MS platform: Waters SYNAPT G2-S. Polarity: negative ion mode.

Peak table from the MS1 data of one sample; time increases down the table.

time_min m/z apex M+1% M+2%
0.24 310.868 2.8e2 - -
0.29 116.928 2.5e2 - -
0.37 238.888 2.4e2 - -
0.52 288.933 9.7e2 - -
0.56 116.985 1.3e3 - -
0.59 136.939 4.4e3 - -
0.62 217.117 1.3e3 - -
0.62 164.055 6.6e2 - -
0.64 215.031 1.4e3 - -
0.64 148.949 1.2e3 - -
0.65 165.039 3.2e3 - -
0.65 135.029 3.0e3 - -
0.67 177.039 3.4e3 - -
0.67 451.105 2.7e3 - -
0.67 209.065 2.7e3 - -
0.67 300.035 2.7e3 - -
0.67 152.001 2.7e3 - -
0.67 191.054 2.6e3 - -
0.67 351.053 2.0e3 - -
0.67 180.032 1.3e3 - -
0.67 711.206 1.3e3 - -
0.67 835.270 9.9e2 - -
0.67 185.055 9.9e2 - -
0.67 182.012 7.1e2 - -
0.69 117.018 2.6e3 - -
0.69 144.029 2.6e3 - -
0.69 466.117 2.6e3 - -
0.69 387.109 2.6e3 - -
0.69 763.174 1.9e3 - -
0.69 503.154 1.7e3 - -
0.69 701.178 1.5e3 - -
0.69 119.034 1.3e3 - -
0.69 549.159 1.2e3 - -
0.69 113.023 1.1e3 - -
0.69 253.048 1.0e3 - -
0.69 154.061 8.4e2 - -
0.69 267.070 3.7e2 - -
0.71 209.028 4.3e3 - -
0.71 601.126 4.0e3 - -
0.71 173.055 4.0e3 - -
0.71 273.026 3.6e3 - -
0.71 539.131 3.5e3 - -
0.71 369.099 3.3e3 - -
0.71 146.045 2.9e3 - -
0.71 159.029 2.8e3 - -
0.71 158.044 2.2e3 - -
0.71 106.980 2.0e3 - -
0.71 223.038 1.9e3 - -
0.71 171.005 8.5e2 - -
0.71 241.977 7.3e2 - -
0.71 259.011 5.1e2 - -
0.71 308.096 4.9e2 - -
0.71 193.070 4.1e2 - -
0.71 152.996 3.7e2 - -
0.72 281.025 2.4e3 - -
0.72 295.057 2.3e3 - -
0.72 254.031 1.4e3 - -
0.72 163.060 9.6e2 - -
0.72 204.031 9.0e2 - -
0.72 243.016 8.0e2 - -
0.72 157.013 7.1e2 - -
0.74 458.951 3.6e3 - -
0.74 188.055 1.1e3 - -
0.74 191.406 1.1e3 - -
0.74 191.418 8.6e2 - -
0.74 480.930 7.8e2 - -
0.74 234.989 6.7e2 - -
0.74 341.043 2.9e2 - -
0.77 187.071 3.5e3 - -
0.77 435.951 2.9e3 14 -
0.77 191.431 1.2e3 - -
0.77 111.243 1.1e3 - -
0.77 252.052 9.0e2 - -
0.77 111.233 8.9e2 - -
0.77 127.050 5.8e2 - -
0.77 594.073 4.3e2 - -
0.77 199.939 2.5e2 - -
0.79 235.037 2.3e3 - -
0.79 256.984 9.9e2 - -
0.79 191.392 8.5e2 - -
0.79 111.259 7.5e2 - -
0.79 111.218 7.1e2 - -
0.80 442.976 3.5e3 - -
0.80 208.026 1.7e3 - -
0.80 152.985 8.1e2 - -
0.80 261.005 5.6e2 - -
0.80 339.029 4.7e2 - -
0.80 191.398 4.7e2 - -
0.80 326.938 4.6e2 - -
0.80 313.111 4.2e2 - -
0.82 428.037 3.1e3 - -
0.82 273.025 3.0e3 - -
0.82 103.039 2.6e3 - -
0.82 391.028 1.5e3 - -
0.82 505.037 1.3e3 - -
0.82 359.152 7.0e2 - -
0.82 489.065 6.5e2 - -
0.82 283.003 5.7e2 - -
0.82 117.018 5.2e2 - -
0.82 251.048 2.7e2 - -
0.84 127.039 2.4e3 - -
0.84 190.070 2.2e3 - -
0.84 271.054 1.9e3 - -
0.84 290.084 1.5e3 - -
0.84 206.970 9.4e2 - -
0.84 251.074 9.1e2 - -
0.84 216.049 9.0e2 - -
0.84 200.054 6.8e2 - -
0.84 111.044 5.8e2 - -
0.84 446.023 4.8e2 - -
0.84 286.054 3.9e2 - -
0.84 316.029 2.8e2 - -
0.84 316.063 2.6e2 - -
0.85 145.024 3.0e3 - -
0.85 160.060 2.0e3 - -
0.85 195.049 1.8e3 - -
0.85 174.039 1.6e3 - -
0.85 112.039 1.4e3 - -
0.85 267.106 1.3e3 - -
0.85 165.018 1.2e3 - -
0.85 236.969 9.1e2 - -
0.85 110.024 8.9e2 - -
0.85 435.081 8.0e2 - -
0.85 142.050 7.5e2 - -
0.85 307.061 5.5e2 - -
0.85 262.036 5.0e2 - -
0.85 253.044 4.3e2 - -
0.85 114.055 4.3e2 - -
0.85 335.058 3.9e2 - -
0.85 179.054 2.9e2 - -
0.87 130.050 3.5e3 - -
0.87 256.090 1.9e3 - -
0.87 244.973 1.7e3 - -
0.87 204.085 1.2e3 - -
0.87 158.044 1.0e3 - -
0.87 473.035 9.6e2 - -
0.87 396.998 8.7e2 - -
0.87 690.196 8.0e2 - -
0.87 359.044 7.5e2 - -
0.87 531.197 5.6e2 - -
0.87 335.089 4.9e2 - -
0.87 169.060 4.7e2 - -
0.87 154.050 2.4e2 - -
0.89 287.037 3.7e3 14 -
0.89 388.032 3.6e3 - -
0.89 210.042 2.8e3 - -
0.89 131.034 2.4e3 - -
0.89 113.023 2.4e3 - -
0.89 389.102 2.1e3 - -
0.89 329.084 2.0e3 - -
0.89 141.018 1.8e3 - -
0.89 346.051 1.7e3 - -
0.89 362.046 1.6e3 - -
0.89 206.011 1.1e3 - -
0.89 111.019 1.1e3 - -
0.89 367.028 1.1e3 - -
0.89 249.052 1.1e3 - -
0.89 300.069 1.1e3 - -
0.89 182.995 7.0e2 - -
0.89 311.034 4.8e2 - -
0.89 186.039 4.5e2 - -
0.89 248.021 3.8e2 - -
0.89 305.077 3.6e2 - -
0.89 198.038 3.2e2 - -
0.91 124.039 3.6e3 - -
0.91 133.049 1.9e3 - -
0.91 145.013 1.8e3 - -
0.91 268.047 1.6e3 - -
0.91 218.011 1.5e3 - -
0.91 206.047 1.2e3 - -
0.91 284.041 7.4e2 - -
0.91 181.013 5.5e2 - -
0.91 312.018 5.5e2 - -
0.91 194.011 3.0e2 - -
0.91 127.003 2.5e2 - -
0.92 187.023 2.8e3 - -
0.92 281.025 2.1e3 - -
0.92 102.055 1.6e3 - -
0.92 497.091 1.0e3 - -
0.92 227.020 8.8e2 - -
0.95 263.997 3.2e3 - -
0.95 322.890 2.9e3 - -
0.95 369.002 2.3e3 - -
0.95 384.976 2.0e3 - -
0.95 306.916 1.7e3 - -
0.95 308.911 3.0e2 - -
0.95 354.044 2.6e2 - -
0.97 387.012 2.1e3 - -
0.97 338.044 2.0e3 - -
0.97 284.935 1.4e3 - -
0.97 343.023 1.2e3 - -
0.97 402.983 8.9e2 - -
0.97 477.080 7.0e2 - -
0.97 324.888 5.2e2 - -
0.97 350.105 4.7e2 - -
0.97 373.032 4.1e2 - -
0.99 173.092 3.4e3 - -
0.99 216.097 2.6e3 - -
0.99 418.104 2.5e3 - -
0.99 245.010 2.1e3 - -
